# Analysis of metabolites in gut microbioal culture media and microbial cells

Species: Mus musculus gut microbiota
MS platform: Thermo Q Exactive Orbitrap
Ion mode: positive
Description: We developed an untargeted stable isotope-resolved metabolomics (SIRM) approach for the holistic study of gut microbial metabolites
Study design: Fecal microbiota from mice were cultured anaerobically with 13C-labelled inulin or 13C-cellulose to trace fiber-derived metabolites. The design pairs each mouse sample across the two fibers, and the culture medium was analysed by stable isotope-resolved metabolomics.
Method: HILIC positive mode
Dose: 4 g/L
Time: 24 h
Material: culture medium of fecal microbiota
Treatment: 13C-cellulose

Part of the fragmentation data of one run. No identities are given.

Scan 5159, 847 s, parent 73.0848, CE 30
{"data": [[73.0848, 1.000], [55.0551, 0.620], [57.0581, 0.107]]}

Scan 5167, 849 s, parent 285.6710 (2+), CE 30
{"data": [[84.0449, 1.000], [203.1500, 0.696], [129.1022, 0.448], [129.0658, 0.355], [285.6711, 0.352], [331.2443, 0.331], [84.0813, 0.302], [268.1762, 0.240], [221.6420, 0.218], [199.1313, 0.203], [277.1577, 0.201], [70.0658, 0.192], [212.0947, 0.168], [102.0552, 0.133]]}

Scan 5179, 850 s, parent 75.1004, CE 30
{"data": [[73.0848, 1.000], [75.1004, 0.926], [58.0660, 0.276]]}

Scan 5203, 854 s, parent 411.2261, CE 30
{"data": [[212.0948, 1.000], [213.0985, 0.078], [72.0814, 0.023], [214.0905, 0.015]]}

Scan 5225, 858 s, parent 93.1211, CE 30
{"data": [[76.0948, 1.000], [75.0915, 0.158], [74.0882, 0.052], [91.0547, 0.017], [93.1212, 0.012]]}

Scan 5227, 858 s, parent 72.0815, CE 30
{"data": [[72.0815, 1.000], [55.0551, 0.014]]}

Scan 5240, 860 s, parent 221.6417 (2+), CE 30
{"data": [[223.1437, 1.000], [84.0813, 1.000], [130.0862, 0.857], [94.0655, 0.608], [84.0449, 0.422], [203.1499, 0.384], [221.6419, 0.337], [220.1077, 0.319], [57.0707, 0.285], [129.1022, 0.248], [178.1226, 0.203], [205.1176, 0.203], [102.0553, 0.196], [341.2288, 0.142]]}

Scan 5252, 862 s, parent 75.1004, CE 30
{"data": [[73.0848, 1.000], [75.1004, 0.274], [58.0660, 0.033]]}

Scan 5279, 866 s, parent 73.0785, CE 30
{"data": [[55.0551, 1.000]]}

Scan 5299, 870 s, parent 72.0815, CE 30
{"data": [[72.0814, 1.000], [55.0551, 0.006]]}

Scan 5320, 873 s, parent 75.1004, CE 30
{"data": [[73.0848, 1.000], [75.1004, 0.164], [58.0660, 0.018]]}

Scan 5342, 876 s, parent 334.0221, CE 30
{"data": [[89.1078, 1.000], [72.0815, 0.208], [90.1111, 0.053], [213.1231, 0.019]]}

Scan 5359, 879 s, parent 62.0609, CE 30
{"data": [[62.0608, 1.000], [60.0452, 0.620], [60.0816, 0.111], [60.0564, 0.087], [60.0727, 0.017], [57.0826, 0.011]]}

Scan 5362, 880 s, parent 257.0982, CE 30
{"data": [[72.0814, 1.000], [73.0848, 0.042], [74.0970, 0.028], [129.1021, 0.016]]}

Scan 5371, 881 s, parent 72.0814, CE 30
{"data": [[72.0815, 1.000], [55.0551, 0.008]]}

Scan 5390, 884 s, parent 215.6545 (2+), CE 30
{"data": [[141.0003, 1.000], [158.0269, 0.795], [215.6546, 0.342], [214.0902, 0.331], [95.0495, 0.122], [57.0707, 0.115], [53.0395, 0.093], [142.0039, 0.085], [105.0450, 0.078], [142.9961, 0.077], [159.0302, 0.070], [160.0227, 0.053], [72.0815, 0.050], [214.0994, 0.043]]}

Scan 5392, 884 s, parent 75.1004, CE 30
{"data": [[73.0848, 1.000], [75.1004, 0.224], [58.0659, 0.030]]}

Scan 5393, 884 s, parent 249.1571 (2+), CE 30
{"data": [[89.1078, 1.000], [72.0815, 0.582], [84.0449, 0.322], [241.9872, 0.277], [351.2384, 0.275], [226.6467, 0.255], [250.9872, 0.248], [84.0813, 0.211], [249.1574, 0.199], [240.6444, 0.191], [146.0269, 0.184], [130.0499, 0.179], [369.2481, 0.149], [101.0712, 0.122]]}

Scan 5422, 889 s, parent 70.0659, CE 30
{"data": [[70.0658, 1.000], [68.0502, 0.067], [55.0552, 0.007], [53.0395, 0.006]]}

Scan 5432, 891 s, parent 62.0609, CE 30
{"data": [[62.0608, 1.000], [60.0452, 0.187], [60.0816, 0.046], [60.0565, 0.029]]}

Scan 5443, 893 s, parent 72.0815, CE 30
{"data": [[72.0814, 1.000], [55.0551, 0.009]]}

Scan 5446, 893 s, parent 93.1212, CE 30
{"data": [[76.0948, 1.000], [75.0915, 0.159], [74.0882, 0.052], [91.0547, 0.017], [93.1213, 0.012]]}

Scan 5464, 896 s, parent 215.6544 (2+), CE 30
{"data": [[141.0003, 1.000], [158.0268, 0.720], [214.0902, 0.256], [215.6545, 0.158], [95.0495, 0.134], [57.0707, 0.123], [53.0395, 0.083], [142.0038, 0.080], [142.9962, 0.076], [159.0303, 0.071], [105.0450, 0.070], [72.0814, 0.055], [160.0227, 0.054], [77.0389, 0.030]]}

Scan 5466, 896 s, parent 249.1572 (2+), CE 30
{"data": [[84.0450, 1.000], [351.2386, 0.673], [84.0813, 0.549], [226.6466, 0.519], [249.1573, 0.442], [240.6443, 0.436], [101.0713, 0.407], [241.9870, 0.400], [369.2488, 0.400], [195.1307, 0.359], [102.0552, 0.357], [130.0498, 0.357], [217.6415, 0.309], [119.0605, 0.297]]}

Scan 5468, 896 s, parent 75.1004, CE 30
{"data": [[73.0848, 1.000], [75.1004, 0.624]]}

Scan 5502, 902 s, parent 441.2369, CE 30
{"data": [[212.0948, 1.000], [213.0984, 0.071], [72.0814, 0.022]]}

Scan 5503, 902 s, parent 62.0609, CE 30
{"data": [[62.0608, 1.000], [60.0452, 0.205], [60.0816, 0.039], [60.0564, 0.029]]}

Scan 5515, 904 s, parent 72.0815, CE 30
{"data": [[72.0814, 1.000], [55.0551, 0.023], [70.0658, 0.006]]}

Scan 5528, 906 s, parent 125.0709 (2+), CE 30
{"data": [[123.0805, 1.000], [109.0762, 0.653], [125.0709, 0.445], [123.0997, 0.254], [55.0551, 0.241], [123.0553, 0.219], [123.0917, 0.213], [100.0247, 0.169], [81.0703, 0.150], [105.6022, 0.134], [76.0949, 0.130], [118.0348, 0.124], [82.0657, 0.120], [96.0447, 0.118]]}

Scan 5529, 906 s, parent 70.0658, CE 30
{"data": [[70.0658, 1.000], [68.0502, 0.070]]}

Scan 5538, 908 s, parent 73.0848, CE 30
{"data": [[73.0848, 1.000], [55.0551, 0.477]]}

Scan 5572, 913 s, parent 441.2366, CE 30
{"data": [[212.0948, 1.000], [213.0983, 0.075]]}

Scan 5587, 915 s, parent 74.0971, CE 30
{"data": [[74.0971, 1.000], [72.0815, 0.645], [55.0551, 0.025]]}

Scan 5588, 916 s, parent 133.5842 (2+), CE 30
{"data": [[86.0969, 1.000], [195.0874, 0.305], [55.0551, 0.289], [70.0658, 0.210], [110.0714, 0.157], [116.0707, 0.144], [73.0655, 0.136], [125.0710, 0.113], [72.0815, 0.088], [167.0925, 0.083], [83.0427, 0.074], [87.1003, 0.073], [116.0982, 0.070], [249.1340, 0.057]]}

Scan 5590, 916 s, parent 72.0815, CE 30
{"data": [[72.0814, 1.000], [55.0551, 0.035], [70.0658, 0.008]]}

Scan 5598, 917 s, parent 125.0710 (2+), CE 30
{"data": [[123.0805, 1.000], [55.0551, 0.801], [109.0762, 0.631], [110.0715, 0.595], [125.0709, 0.523], [195.0874, 0.320], [122.0713, 0.301], [123.0997, 0.276], [123.0917, 0.254], [167.0926, 0.234], [105.6021, 0.191], [123.0554, 0.184], [76.0948, 0.171], [83.0428, 0.139]]}

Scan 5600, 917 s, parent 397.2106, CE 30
{"data": [[212.0948, 1.000], [213.0984, 0.069], [74.0970, 0.029]]}

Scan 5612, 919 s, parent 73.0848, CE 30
{"data": [[73.0848, 1.000], [55.0551, 0.680], [57.0581, 0.113]]}

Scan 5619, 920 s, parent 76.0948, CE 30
{"data": [[74.0971, 1.000], [76.0948, 0.299], [58.0660, 0.011]]}

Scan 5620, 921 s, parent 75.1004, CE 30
{"data": [[75.1004, 1.000], [73.0848, 0.621], [58.0660, 0.094]]}

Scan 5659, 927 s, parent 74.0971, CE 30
{"data": [[74.0971, 1.000], [72.0815, 0.559], [55.0551, 0.020]]}

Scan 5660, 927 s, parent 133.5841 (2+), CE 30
{"data": [[86.0969, 1.000], [55.0551, 0.256], [195.0874, 0.249], [73.0654, 0.144], [110.0714, 0.131], [72.0814, 0.109], [70.0658, 0.109], [116.0707, 0.085], [83.0427, 0.082], [125.0709, 0.076], [87.1002, 0.075], [167.0925, 0.063], [116.0981, 0.061], [207.0872, 0.052]]}

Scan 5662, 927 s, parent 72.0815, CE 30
{"data": [[72.0814, 1.000], [55.0551, 0.037], [70.0658, 0.009], [57.0581, 0.005]]}

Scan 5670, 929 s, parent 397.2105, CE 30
{"data": [[212.0948, 1.000], [213.0984, 0.077], [74.0971, 0.019], [214.0902, 0.012]]}

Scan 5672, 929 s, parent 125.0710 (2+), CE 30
{"data": [[123.0804, 1.000], [109.0762, 0.679], [125.0709, 0.556], [55.0551, 0.491], [110.0715, 0.332], [123.0997, 0.304], [123.0553, 0.263], [123.0918, 0.233], [81.0704, 0.197], [100.0246, 0.190], [122.0712, 0.181], [195.0874, 0.176], [97.0652, 0.136], [96.0447, 0.134]]}

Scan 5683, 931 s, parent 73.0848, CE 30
{"data": [[73.0848, 1.000], [55.0551, 0.571], [57.0582, 0.112]]}

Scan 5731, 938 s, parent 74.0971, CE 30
{"data": [[74.0971, 1.000], [72.0815, 0.487], [55.0551, 0.019]]}

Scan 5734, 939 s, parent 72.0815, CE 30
{"data": [[72.0814, 1.000], [55.0551, 0.040], [70.0658, 0.009], [57.0582, 0.008]]}

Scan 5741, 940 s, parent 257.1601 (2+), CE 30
{"data": [[86.0969, 1.000], [129.1022, 0.857], [84.0813, 0.847], [223.1438, 0.466], [212.0945, 0.362], [259.1285, 0.309], [240.1698, 0.242], [400.2299, 0.241], [240.1338, 0.240], [132.1019, 0.235], [254.1243, 0.222], [257.1601, 0.179], [173.1558, 0.173], [271.1508, 0.144]]}

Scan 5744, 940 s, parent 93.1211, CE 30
{"data": [[76.0948, 1.000], [75.0915, 0.163], [74.0881, 0.048], [91.0546, 0.013], [93.1210, 0.012]]}

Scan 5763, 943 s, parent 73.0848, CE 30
{"data": [[73.0848, 1.000], [55.0551, 0.621], [57.0581, 0.118]]}

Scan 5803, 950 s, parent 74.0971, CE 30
{"data": [[74.0971, 1.000], [72.0815, 0.438], [55.0551, 0.021]]}

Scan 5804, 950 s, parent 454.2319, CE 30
{"data": [[212.0948, 1.000], [213.0985, 0.065], [238.1155, 0.011], [214.0906, 0.011]]}

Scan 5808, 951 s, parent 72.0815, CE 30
{"data": [[72.0815, 1.000], [55.0551, 0.041], [70.0659, 0.011], [57.0582, 0.011]]}

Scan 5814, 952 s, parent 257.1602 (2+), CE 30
{"data": [[259.1284, 1.000], [86.0969, 0.963], [129.1022, 0.859], [84.0813, 0.743], [223.1438, 0.525], [212.0946, 0.472], [240.1701, 0.349], [255.1653, 0.224], [400.2297, 0.211], [257.1609, 0.197], [132.1020, 0.197], [254.1243, 0.194], [72.0815, 0.174], [382.2193, 0.167]]}

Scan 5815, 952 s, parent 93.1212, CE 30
{"data": [[76.0948, 1.000], [75.0915, 0.164], [74.0881, 0.036], [91.0546, 0.025]]}

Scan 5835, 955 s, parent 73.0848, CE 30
{"data": [[73.0848, 1.000], [55.0551, 0.651], [57.0581, 0.104]]}

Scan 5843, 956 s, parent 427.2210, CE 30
{"data": [[212.0948, 1.000], [213.0985, 0.074], [214.0910, 0.013]]}

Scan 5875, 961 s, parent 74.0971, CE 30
{"data": [[74.0971, 1.000], [72.0815, 0.375], [55.0551, 0.014]]}

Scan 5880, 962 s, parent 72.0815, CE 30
{"data": [[72.0814, 1.000], [55.0551, 0.045], [70.0658, 0.012], [57.0581, 0.007]]}

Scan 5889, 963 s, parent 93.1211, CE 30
{"data": [[76.0948, 1.000], [75.0915, 0.151], [74.0881, 0.032], [91.0547, 0.014], [93.1211, 0.014]]}

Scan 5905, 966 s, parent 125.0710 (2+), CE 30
{"data": [[123.0805, 1.000], [125.0710, 0.639], [55.0551, 0.492], [109.0762, 0.459], [110.0714, 0.338], [123.0997, 0.293], [123.0553, 0.285], [100.0247, 0.233], [123.0916, 0.209], [195.0872, 0.173], [76.0948, 0.154], [81.0704, 0.142], [96.0447, 0.133], [167.0927, 0.124]]}

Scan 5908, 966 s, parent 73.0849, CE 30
{"data": [[73.0848, 1.000], [55.0551, 0.570], [57.0581, 0.127]]}

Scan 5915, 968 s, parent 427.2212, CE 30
{"data": [[212.0948, 1.000], [213.0985, 0.085], [72.0815, 0.038], [89.1078, 0.036]]}

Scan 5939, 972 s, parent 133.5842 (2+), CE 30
{"data": [[86.0969, 1.000], [55.0551, 0.361], [195.0874, 0.342], [110.0715, 0.197], [73.0655, 0.183], [125.0710, 0.174], [72.0815, 0.103], [167.0926, 0.101], [83.0427, 0.085], [87.1003, 0.074], [193.0719, 0.068], [249.1341, 0.059], [207.0875, 0.059], [122.0713, 0.051]]}

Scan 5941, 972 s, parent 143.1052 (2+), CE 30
{"data": [[100.1124, 1.000], [72.0815, 0.798], [92.5637, 0.316], [120.0237, 0.269], [85.0653, 0.244], [98.0969, 0.172], [123.0554, 0.154], [134.5920, 0.152], [98.0603, 0.130], [70.0658, 0.121], [84.0814, 0.111], [55.0551, 0.111], [78.5665, 0.110], [106.5611, 0.101]]}

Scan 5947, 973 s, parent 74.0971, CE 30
{"data": [[74.0971, 1.000], [72.0815, 0.438], [55.0551, 0.017]]}

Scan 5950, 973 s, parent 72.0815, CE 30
{"data": [[72.0815, 1.000], [55.0551, 0.035], [70.0659, 0.010], [57.0582, 0.006]]}

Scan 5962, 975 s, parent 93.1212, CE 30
{"data": [[76.0948, 1.000], [75.0915, 0.167], [74.0881, 0.047], [91.0546, 0.019]]}

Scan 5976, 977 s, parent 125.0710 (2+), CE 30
{"data": [[55.0551, 1.000], [110.0715, 0.687], [195.0875, 0.561], [123.0805, 0.548], [123.0553, 0.521], [122.0713, 0.398], [125.0709, 0.340], [109.0762, 0.336], [167.0925, 0.321], [82.0531, 0.244], [83.0428, 0.231], [123.0998, 0.181], [193.0717, 0.150], [150.0661, 0.139]]}

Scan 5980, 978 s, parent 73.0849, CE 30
{"data": [[73.0848, 1.000], [55.0551, 0.526], [57.0582, 0.127]]}

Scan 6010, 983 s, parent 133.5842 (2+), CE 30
{"data": [[86.0969, 1.000], [55.0551, 0.658], [195.0874, 0.621], [110.0714, 0.410], [125.0710, 0.390], [73.0655, 0.304], [167.0925, 0.181], [193.0717, 0.155], [83.0427, 0.143], [207.0874, 0.138], [249.1341, 0.137], [72.0815, 0.122], [90.0918, 0.118], [82.0530, 0.092]]}

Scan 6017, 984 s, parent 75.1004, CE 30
{"data": [[75.1004, 1.000], [58.0660, 0.421], [73.0848, 0.376]]}

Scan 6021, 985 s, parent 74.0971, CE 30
{"data": [[74.0971, 1.000], [72.0815, 0.418], [55.0551, 0.018]]}

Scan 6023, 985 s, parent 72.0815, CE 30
{"data": [[72.0815, 1.000], [55.0551, 0.035], [70.0658, 0.010], [57.0581, 0.006]]}

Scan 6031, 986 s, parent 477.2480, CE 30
{"data": [[212.0948, 1.000], [213.0985, 0.069], [266.1611, 0.013]]}

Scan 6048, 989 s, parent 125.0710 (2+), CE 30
{"data": [[123.0553, 1.000], [55.0551, 0.408], [123.0805, 0.264], [110.0715, 0.238], [195.0874, 0.237], [109.0762, 0.173], [122.0714, 0.155], [125.0710, 0.153], [106.0290, 0.144], [167.0925, 0.127], [80.0500, 0.118], [82.0531, 0.108], [123.0916, 0.073], [100.0247, 0.067]]}

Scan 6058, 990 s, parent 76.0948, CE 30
{"data": [[74.0971, 1.000], [76.0948, 0.243], [58.0660, 0.034]]}

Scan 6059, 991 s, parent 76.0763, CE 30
{"data": [[74.0971, 1.000], [58.0660, 0.034]]}

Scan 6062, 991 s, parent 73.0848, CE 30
{"data": [[73.0848, 1.000], [55.0551, 0.594]]}

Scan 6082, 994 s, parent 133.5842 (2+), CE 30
{"data": [[86.0969, 1.000], [73.0655, 0.419], [55.0551, 0.416], [195.0874, 0.312], [90.0918, 0.250], [125.0710, 0.205], [110.0714, 0.186], [60.0565, 0.179], [72.0815, 0.135], [83.0427, 0.105], [87.1003, 0.081], [167.0926, 0.078], [115.0866, 0.075], [207.0874, 0.066]]}

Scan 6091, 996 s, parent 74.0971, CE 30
{"data": [[74.0971, 1.000], [72.0815, 0.395], [55.0551, 0.015]]}

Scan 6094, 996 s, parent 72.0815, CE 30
{"data": [[72.0815, 1.000], [55.0551, 0.034], [70.0659, 0.009], [57.0582, 0.007]]}

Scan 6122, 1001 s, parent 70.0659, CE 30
{"data": [[70.0658, 1.000], [68.0502, 0.087], [53.0030, 0.006], [53.0395, 0.005]]}

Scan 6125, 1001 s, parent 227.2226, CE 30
{"data": [[169.0969, 1.000], [211.1186, 0.205], [141.1020, 0.080], [168.1130, 0.053], [170.1002, 0.049], [60.0564, 0.046], [186.1235, 0.029], [129.1386, 0.019], [99.0920, 0.017], [140.1181, 0.017], [112.1123, 0.014]]}

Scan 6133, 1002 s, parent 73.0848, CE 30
{"data": [[73.0848, 1.000], [55.0551, 0.577], [57.0581, 0.113]]}

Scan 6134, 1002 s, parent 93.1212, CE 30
{"data": [[76.0948, 1.000], [75.0915, 0.168], [74.0882, 0.049], [91.0546, 0.014], [93.1211, 0.010]]}

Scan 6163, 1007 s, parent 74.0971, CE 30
{"data": [[74.0971, 1.000], [72.0815, 0.408], [55.0551, 0.015]]}

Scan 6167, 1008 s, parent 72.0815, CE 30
{"data": [[72.0814, 1.000], [55.0551, 0.038], [70.0658, 0.008], [57.0582, 0.006]]}

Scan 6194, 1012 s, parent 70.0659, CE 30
{"data": [[70.0658, 1.000], [68.0502, 0.064], [53.0030, 0.006], [53.0395, 0.005]]}

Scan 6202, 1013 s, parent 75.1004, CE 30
{"data": [[75.1004, 1.000], [73.0848, 0.390]]}
